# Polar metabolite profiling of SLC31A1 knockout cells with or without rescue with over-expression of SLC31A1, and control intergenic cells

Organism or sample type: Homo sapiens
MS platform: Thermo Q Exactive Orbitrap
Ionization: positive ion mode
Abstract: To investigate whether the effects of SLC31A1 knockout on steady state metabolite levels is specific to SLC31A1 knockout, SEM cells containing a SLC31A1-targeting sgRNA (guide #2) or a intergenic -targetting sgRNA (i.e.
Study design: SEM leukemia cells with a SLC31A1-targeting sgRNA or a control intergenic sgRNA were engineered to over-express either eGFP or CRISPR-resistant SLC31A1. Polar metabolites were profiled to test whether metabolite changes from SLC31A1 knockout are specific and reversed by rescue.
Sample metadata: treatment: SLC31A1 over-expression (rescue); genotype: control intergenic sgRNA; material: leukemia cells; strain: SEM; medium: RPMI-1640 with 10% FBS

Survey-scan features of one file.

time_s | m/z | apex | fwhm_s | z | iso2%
41 | 127.086 | 4.1e6 | 6 | - | -
41 | 197.103 | 4.1e6 | 6 | - | -
41 | 168.113 | 3.9e6 | 6 | - | -
41 | 141.077 | 3.9e6 | 6 | - | -
41 | 194.103 | 3.7e6 | 6 | - | -
41 | 145.097 | 3.7e6 | 6 | - | -
41 | 165.113 | 3.6e6 | 6 | - | -
41 | 130.097 | 3.5e6 | 6 | - | -
41 | 153.077 | 3.5e6 | 6 | - | -
41 | 165.077 | 3.5e6 | 6 | - | -
41 | 142.097 | 3.4e6 | 6 | - | -
52 | 154.097 | 3.8e6 | 6 | - | -
52 | 128.082 | 3.6e6 | 31 | - | -
67 | 73.076 | 1.7e7 | 7 | - | -
67 | 98.071 | 1.3e7 | 7 | 1 | -
67 | 137.082 | 9.5e6 | 7 | 1 | 11
67 | 140.082 | 8.7e6 | 7 | 1 | -
67 | 101.071 | 8.5e6 | 7 | 1 | -
67 | 110.071 | 7.2e6 | 7 | 1 | -
67 | 117.066 | 5.7e6 | 7 | - | -
67 | 154.097 | 5.4e6 | 7 | - | -
67 | 155.093 | 5.0e6 | 7 | - | -
67 | 179.093 | 4.5e6 | 7 | 1 | -
67 | 156.077 | 4.4e6 | 7 | - | -
67 | 97.076 | 4.3e6 | 7 | - | -
67 | 170.092 | 4.1e6 | 7 | - | -
67 | 113.071 | 3.9e6 | 7 | - | -
67 | 167.093 | 3.9e6 | 7 | - | -
67 | 152.082 | 3.4e6 | 7 | - | -
69 | 85.076 | 1.0e7 | 7 | - | -
78 | 85.076 | 8.0e6 | 18 | - | -
95 | 790.563 | 6.1e6 | 24 | 1 | -
95 | 627.535 | 5.9e6 | 19 | 1 | -
95 | 836.546 | 4.1e6 | 18 | 1 | -
95 | 84.507 | 3.4e6 | 6 | - | -
96 | 904.591 | 5.1e6 | 19 | 1 | -
96 | 902.394 | 4.4e6 | 13 | 1 | 15
96 | 838.560 | 3.9e6 | 14 | 1 | -
98 | 750.541 | 6.0e6 | 24 | 1 | -
98 | 830.569 | 3.5e6 | 14 | 1 | -
99 | 808.585 | 5.5e7 | 19 | 1 | -
99 | 834.600 | 3.2e7 | 19 | 1 | -
99 | 832.585 | 3.0e7 | 17 | 1 | -
99 | 782.569 | 3.0e7 | 21 | 1 | -
99 | 806.569 | 2.9e7 | 19 | 1 | -
99 | 768.553 | 1.1e7 | 25 | 1 | -
99 | 756.554 | 8.6e6 | 19 | 1 | -
99 | 794.605 | 7.9e6 | 21 | 1 | -
99 | 724.528 | 4.9e6 | 24 | - | -
99 | 856.584 | 4.7e6 | 16 | 1 | -
99 | 792.590 | 4.6e6 | 21 | 1 | -
99 | 766.574 | 4.3e6 | 21 | 1 | -
99 | 794.568 | 4.1e6 | 22 | - | -
99 | 804.554 | 3.8e6 | 17 | 1 | -
99 | 854.569 | 3.4e6 | 16 | 1 | -
101 | 760.585 | 2.5e8 | 24 | 1 | 13
101 | 786.601 | 1.7e8 | 22 | 1 | -
101 | 732.554 | 1.1e8 | 22 | 1 | -
101 | 758.570 | 7.4e7 | 21 | 1 | -
101 | 789.620 | 5.4e7 | 24 | - | -
101 | 810.600 | 5.3e7 | 21 | 1 | -
101 | 784.585 | 3.9e7 | 21 | 1 | -
101 | 706.538 | 2.5e7 | 21 | 1 | 11
101 | 812.615 | 2.4e7 | 24 | 1 | -
101 | 772.585 | 1.4e7 | 22 | 1 | -
101 | 730.539 | 1.3e7 | 19 | 1 | -
101 | 735.573 | 1.1e7 | 24 | 1 | 6
101 | 391.284 | 1.1e7 | 13 | 1 | -
101 | 780.554 | 1.0e7 | 17 | 1 | -
101 | 84.509 | 9.4e6 | 19 | - | -
101 | 796.621 | 8.3e6 | 24 | 1 | -
101 | 766.536 | 7.4e6 | 21 | 1 | -
101 | 704.526 | 7.2e6 | 19 | 1 | -
101 | 792.554 | 6.2e6 | 21 | 1 | -
101 | 87.399 | 5.8e6 | 19 | - | -
101 | 719.578 | 5.6e6 | 22 | 1 | 28
101 | 770.568 | 4.4e6 | 24 | 1 | -
101 | 716.559 | 4.2e6 | 21 | 1 | -
101 | 84.620 | 4.2e6 | 21 | - | -
101 | 678.477 | 4.0e6 | 13 | 1 | 28
101 | 81.394 | 3.9e6 | 21 | - | -
101 | 722.507 | 3.9e6 | 14 | 1 | -
101 | 798.599 | 3.7e6 | 19 | 1 | -
103 | 704.579 | 2.8e7 | 22 | 1 | 6
103 | 814.631 | 1.2e7 | 24 | 1 | 26
103 | 744.554 | 1.1e7 | 24 | - | -
103 | 752.559 | 7.2e6 | 29 | 1 | -
103 | 718.538 | 6.1e6 | 21 | - | -
103 | 768.590 | 6.1e6 | 22 | 1 | -
103 | 87.398 | 4.0e6 | 8 | - | -
103 | 820.621 | 3.9e6 | 22 | 1 | -
103 | 770.605 | 3.7e6 | 22 | - | -
103 | 720.553 | 3.4e6 | 22 | 1 | -
104 | 774.600 | 1.1e7 | 25 | 1 | 12
104 | 84.507 | 6.3e6 | 24 | - | -
104 | 118.065 | 5.0e6 | 8 | 1 | -
104 | 800.616 | 4.5e6 | 24 | 1 | -
104 | 87.398 | 4.0e6 | 22 | - | -
104 | 675.543 | 3.4e6 | 17 | - | -
106 | 376.259 | 4.1e7 | 17 | 1 | 3
